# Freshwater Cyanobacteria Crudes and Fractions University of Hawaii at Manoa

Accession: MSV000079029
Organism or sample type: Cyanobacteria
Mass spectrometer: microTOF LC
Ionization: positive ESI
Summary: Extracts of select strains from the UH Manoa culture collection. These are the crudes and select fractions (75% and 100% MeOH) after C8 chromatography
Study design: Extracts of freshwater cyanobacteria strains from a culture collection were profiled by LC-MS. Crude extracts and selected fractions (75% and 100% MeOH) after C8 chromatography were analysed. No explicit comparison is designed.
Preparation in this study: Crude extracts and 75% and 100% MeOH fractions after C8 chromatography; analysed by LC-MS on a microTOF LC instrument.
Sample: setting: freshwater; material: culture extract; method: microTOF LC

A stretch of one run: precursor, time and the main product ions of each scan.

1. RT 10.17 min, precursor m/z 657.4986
mz = [657.4968, 331.2184, 654.5080, 655.4989, 370.2227, 613.4722, 527.5324, 587.5156, 313.2766, 555.3210, 591.4777, 289.2103, 384.2462, 304.2526, 342.2871, 347.2284, 441.2868, 528.5523]
I = [100, 6, 4, 4, 4, 4, 3, 3, 3, 2, 2, 2, 2, 2, 2, 2, 2, 2]

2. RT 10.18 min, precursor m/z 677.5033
mz = [675.5129, 366.2926, 588.0874, 243.2102, 335.2303, 527.3951, 263.1263, 272.2307, 387.4643, 384.3337, 591.5099, 417.2649, 229.0768, 627.5605, 634.4139, 146.0817, 674.5146, 537.3672]
I = [100, 22, 16, 13, 12, 12, 12, 12, 12, 11, 11, 10, 10, 10, 10, 10, 10, 9]

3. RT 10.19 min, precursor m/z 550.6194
mz = [550.6217, 547.4442, 548.4706, 318.3099, 219.1246, 150.1310, 526.3417, 282.2711, 263.1574, 415.3140, 391.2503, 304.0080, 547.3113, 270.2570, 489.4102, 511.1988, 227.1321, 403.2564]
I = [100, 17, 14, 8, 8, 7, 7, 7, 6, 6, 6, 5, 5, 5, 4, 4, 4, 4]

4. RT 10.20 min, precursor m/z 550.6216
mz = [550.6176, 547.4522, 548.4592, 298.3442, 521.6868, 482.9759, 226.0766, 240.1580, 472.4431, 485.3604, 493.9648, 431.3008, 547.3344, 316.1527, 349.3044, 319.2204, 520.5808, 422.1884]
I = [100, 27, 18, 16, 9, 8, 7, 7, 6, 6, 6, 5, 5, 5, 5, 4, 4, 4]

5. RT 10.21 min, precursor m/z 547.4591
mz = [547.4567, 545.4118, 436.3860, 442.2917, 544.4505, 461.3415, 528.4058, 349.2211, 529.4785, 449.3579, 298.3440, 459.3036, 506.3102, 401.3258, 489.3993, 475.3711, 543.3091, 488.3845]
I = [100, 28, 17, 17, 16, 16, 16, 15, 15, 13, 12, 11, 11, 10, 10, 10, 9, 8]

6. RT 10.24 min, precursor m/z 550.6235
mz = [550.6247, 547.4611, 548.4617, 270.2675, 298.3376, 279.2271, 489.0045, 352.1218, 299.3468, 547.3050, 311.2866, 372.2458, 459.4130, 465.2519, 150.1310, 414.3143, 518.4450, 193.0927]
I = [100, 82, 35, 8, 8, 8, 8, 7, 7, 7, 7, 7, 6, 6, 5, 5, 5, 4]

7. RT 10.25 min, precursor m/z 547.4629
mz = [547.4657, 545.3911, 258.0943, 473.3579, 526.4001, 474.5237, 295.1924, 298.3550, 544.4125, 504.3757, 529.4576, 545.8380, 312.0630, 503.3025, 398.3940, 378.2718, 205.1536, 481.2683]
I = [100, 24, 7, 6, 5, 5, 5, 5, 4, 4, 4, 4, 3, 3, 3, 3, 2, 2]

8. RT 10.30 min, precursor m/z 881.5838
mz = [881.5931, 877.6207, 878.6229, 633.4027, 501.2881, 858.1796, 583.2541, 382.4241, 879.4661, 372.1105, 616.0522, 240.1481, 456.3711, 593.4793, 737.5023, 879.6256, 879.7983, 352.3132]
I = [100, 49, 38, 21, 20, 19, 18, 17, 17, 15, 15, 14, 14, 14, 13, 13, 13, 12]

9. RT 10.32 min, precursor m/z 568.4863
mz = [326.2635, 344.2795, 566.6141, 233.2246, 282.2762, 280.2643, 251.2318, 345.2774, 515.0976, 308.2462, 310.3122, 416.3799, 564.5913, 474.2460, 549.5078, 328.2743, 166.1251, 346.2849]
I = [100, 41, 36, 27, 27, 22, 21, 19, 19, 18, 17, 16, 16, 15, 14, 13, 12, 12]

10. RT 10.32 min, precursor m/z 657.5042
mz = [657.5081, 331.2221, 432.3207, 655.5338, 373.2304, 357.2720, 613.4760, 249.2617, 556.2979, 581.4590, 627.5126, 612.5132, 375.3145, 523.4500, 608.5283, 150.1154, 341.2972, 621.3640]
I = [100, 29, 23, 23, 21, 17, 16, 16, 16, 16, 15, 14, 14, 14, 13, 12, 12, 12]

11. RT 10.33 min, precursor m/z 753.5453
mz = [753.5420, 333.3129, 219.1812, 544.3943, 647.5064, 217.1006, 267.2578, 751.9703, 648.5302, 709.3450, 438.3590, 751.3065, 545.3913, 652.9311, 559.4747, 645.5084, 751.4444, 353.2950]
I = [100, 17, 15, 14, 12, 11, 11, 11, 10, 10, 10, 10, 9, 9, 8, 8, 8, 8]

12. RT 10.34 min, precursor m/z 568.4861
mz = [326.2647, 327.2683, 251.2363, 280.2647, 344.2692, 469.4964, 272.1150, 288.1922, 345.2776, 310.3088, 566.6287, 463.2740, 282.3140, 311.3091, 565.4615, 522.4879, 554.4801, 302.2766]
I = [100, 33, 29, 22, 21, 19, 17, 13, 13, 13, 12, 12, 11, 11, 11, 11, 11, 10]

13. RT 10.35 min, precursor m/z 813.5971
mz = [813.6010, 150.1288, 799.8593, 598.1628, 785.0729, 401.7473, 811.3448, 411.9303, 675.8017, 812.0687, 462.2867, 511.8043, 543.4577, 701.1237, 502.3448, 389.3487, 517.3135, 773.3466]
I = [100, 31, 16, 16, 15, 14, 13, 13, 12, 12, 12, 11, 11, 11, 10, 10, 10, 10]

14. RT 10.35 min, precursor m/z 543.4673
mz = [543.4686, 540.3813, 492.1530, 498.0820, 215.0859, 291.2302, 343.3139, 233.1176, 450.8184, 541.4133, 540.5638, 243.1605, 267.2786, 271.1800, 326.2516, 517.7630, 522.5024, 541.5424]
I = [100, 13, 12, 11, 9, 8, 8, 7, 6, 6, 6, 5, 5, 5, 5, 5, 5, 4]

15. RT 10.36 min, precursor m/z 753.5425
mz = [753.5430, 751.5444, 498.2954, 750.5115, 423.2368, 514.3022, 525.3184, 336.1820, 575.5561, 629.4943, 642.0634, 602.7083, 606.8940, 733.6124, 643.5826, 495.2904, 572.3033, 659.4137]
I = [100, 17, 13, 9, 7, 7, 7, 6, 6, 6, 6, 6, 6, 6, 6, 5, 5, 5]

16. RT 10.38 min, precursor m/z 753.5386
mz = [753.5411, 727.1864, 353.2470, 744.6627, 641.3367, 313.2691, 749.7886, 552.6953, 709.4188, 470.2979, 750.9131, 614.4710, 749.5431, 751.6047, 433.3552, 443.4051, 584.4448, 600.4100]
I = [100, 4, 3, 3, 3, 3, 3, 2, 2, 2, 2, 2, 2, 2, 2, 2, 2, 2]

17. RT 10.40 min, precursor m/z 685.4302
mz = [685.4303, 683.5565, 663.6273, 565.6434, 339.0399, 639.5621, 319.2090, 388.3431, 387.2635, 652.6705, 517.4585, 526.4440, 607.3966, 608.3867, 650.5714, 683.0025, 308.2797, 348.8281]
I = [100, 4, 2, 2, 1, 1, 1, 1, 1, 1, 1, 1, 1, 1, 1, 1, 1, 1]

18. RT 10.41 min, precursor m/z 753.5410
mz = [753.5405, 751.5826, 359.2145, 555.8516, 423.2762, 751.1543, 353.2470, 497.3018, 303.1750, 661.5106, 678.5055, 722.9467, 743.4868, 374.3026, 547.3582, 750.5836, 402.2713, 405.2558]
I = [100, 2, 1, 1, 1, 1, 1, 1, 1, 1, 1, 1, 1, 1, 1, 1, 1, 1]

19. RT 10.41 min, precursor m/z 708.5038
mz = [495.2567, 551.3245, 607.3844, 663.4437, 664.4467, 439.1994, 608.3863, 552.3257, 383.1403, 496.2668, 609.3867, 497.2582, 665.4563, 706.4147, 384.1379, 705.7822, 327.0812, 483.9710]
I = [100, 80, 78, 77, 41, 37, 37, 32, 21, 20, 16, 11, 10, 10, 8, 7, 7, 7]

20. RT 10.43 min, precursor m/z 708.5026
mz = [495.2571, 551.3204, 607.3915, 663.4437, 439.1964, 608.3822, 664.4574, 496.2676, 552.3273, 383.1349, 705.5485, 553.3351, 440.2021, 704.5712, 385.1464, 609.4151, 509.4131, 327.1619]
I = [100, 89, 80, 80, 38, 35, 33, 27, 25, 14, 11, 10, 9, 8, 7, 7, 7, 6]

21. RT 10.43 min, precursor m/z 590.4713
mz = [590.4734, 587.5336, 347.2628, 588.5409, 331.2175, 348.2443, 347.1395, 349.2480, 529.4173, 320.1892, 533.4695, 551.3922, 267.1536, 294.2732, 310.3313, 503.3883, 315.1561, 546.3147]
I = [100, 20, 14, 11, 6, 5, 4, 4, 3, 3, 3, 3, 3, 3, 3, 3, 3, 3]

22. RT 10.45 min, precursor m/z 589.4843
mz = [589.4827, 587.5280, 347.2604, 585.5087, 586.4867, 331.2098, 305.1650, 573.4171, 332.2083, 233.1612, 489.3288, 587.0984, 568.5200, 311.2978, 571.5411, 519.4615, 348.2710, 415.2361]
I = [100, 33, 26, 6, 5, 4, 3, 3, 3, 3, 3, 3, 3, 2, 2, 2, 2, 2]

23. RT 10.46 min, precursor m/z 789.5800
mz = [789.5774, 785.7664, 532.9286, 546.4637, 227.1321, 787.0302, 787.5911, 503.3168, 718.4631, 518.3289, 571.8611, 701.9679, 728.2354, 304.9535, 694.0860, 150.1310, 383.2473, 373.3289]
I = [100, 8, 6, 6, 5, 5, 5, 5, 5, 5, 5, 5, 5, 4, 4, 4, 4, 4]

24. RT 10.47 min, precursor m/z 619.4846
mz = [619.4834, 616.5758, 599.4389, 316.1868, 597.8199, 509.3412, 507.3529, 287.9542, 615.4504, 311.3091, 331.9875, 601.4875, 615.4888, 539.9952, 617.4732, 265.1465, 418.9724, 532.3989]
I = [100, 14, 14, 11, 11, 11, 11, 9, 7, 7, 7, 7, 7, 7, 7, 6, 6, 6]

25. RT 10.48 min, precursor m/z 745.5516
mz = [745.5523, 743.5766, 742.5523, 741.5960, 743.8267, 165.0833, 692.7935, 533.8414, 279.1526, 360.2422, 431.2875, 728.8719, 321.2052, 426.3374, 586.4963, 699.5885, 435.0022, 491.3190]
I = [100, 24, 16, 9, 8, 6, 6, 5, 5, 5, 5, 5, 5, 5, 4, 4, 4, 4]

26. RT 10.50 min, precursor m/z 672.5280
mz = [672.5233, 430.2952, 669.4993, 670.5925, 615.4669, 331.2098, 476.4279, 362.2170, 429.8986, 385.2090, 374.3026, 483.3338, 275.1095, 497.2998, 670.4259, 403.2308, 602.4978, 345.2537]
I = [100, 94, 21, 18, 13, 11, 11, 11, 10, 10, 9, 9, 9, 8, 8, 8, 8, 8]

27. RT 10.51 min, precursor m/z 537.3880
mz = [537.3894, 499.2635, 485.3885, 401.9645, 394.2823, 534.4204, 357.1997, 496.9161, 517.4730, 535.0645, 495.3259, 264.2857, 327.1849, 533.3113, 453.4073, 534.1654, 518.5176, 535.3674]
I = [100, 4, 3, 3, 3, 3, 3, 3, 3, 2, 2, 2, 2, 2, 2, 2, 1, 1]

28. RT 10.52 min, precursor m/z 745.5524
mz = [745.5539, 743.5812, 659.4464, 707.0268, 743.3586, 468.2955, 741.5557, 572.3643, 450.2907, 336.2638, 388.3682, 673.4629, 681.9304, 711.7808, 415.2880, 742.6225, 243.1406, 665.5500]
I = [100, 18, 8, 6, 6, 5, 5, 5, 5, 4, 4, 4, 4, 4, 4, 4, 4, 3]

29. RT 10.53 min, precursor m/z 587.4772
mz = [584.4930, 581.3514, 584.6015, 474.3570, 585.4492, 433.1694, 583.4282, 385.1589, 331.2225, 347.2516, 477.4442, 584.5659, 283.2466, 356.2125, 481.0306, 573.5239, 459.3856, 529.3879]
I = [100, 67, 67, 65, 62, 60, 60, 57, 53, 53, 53, 53, 47, 42, 42, 40, 38, 38]

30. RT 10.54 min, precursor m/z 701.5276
mz = [701.5328, 699.5492, 421.2720, 697.6743, 240.9588, 698.5244, 508.1622, 617.3978, 635.0884, 428.2481, 575.3573, 597.5082, 633.5150, 681.5642, 176.1388, 442.2648, 596.4958, 642.0149]
I = [100, 16, 6, 6, 5, 5, 5, 5, 5, 4, 4, 4, 4, 4, 4, 4, 4, 4]
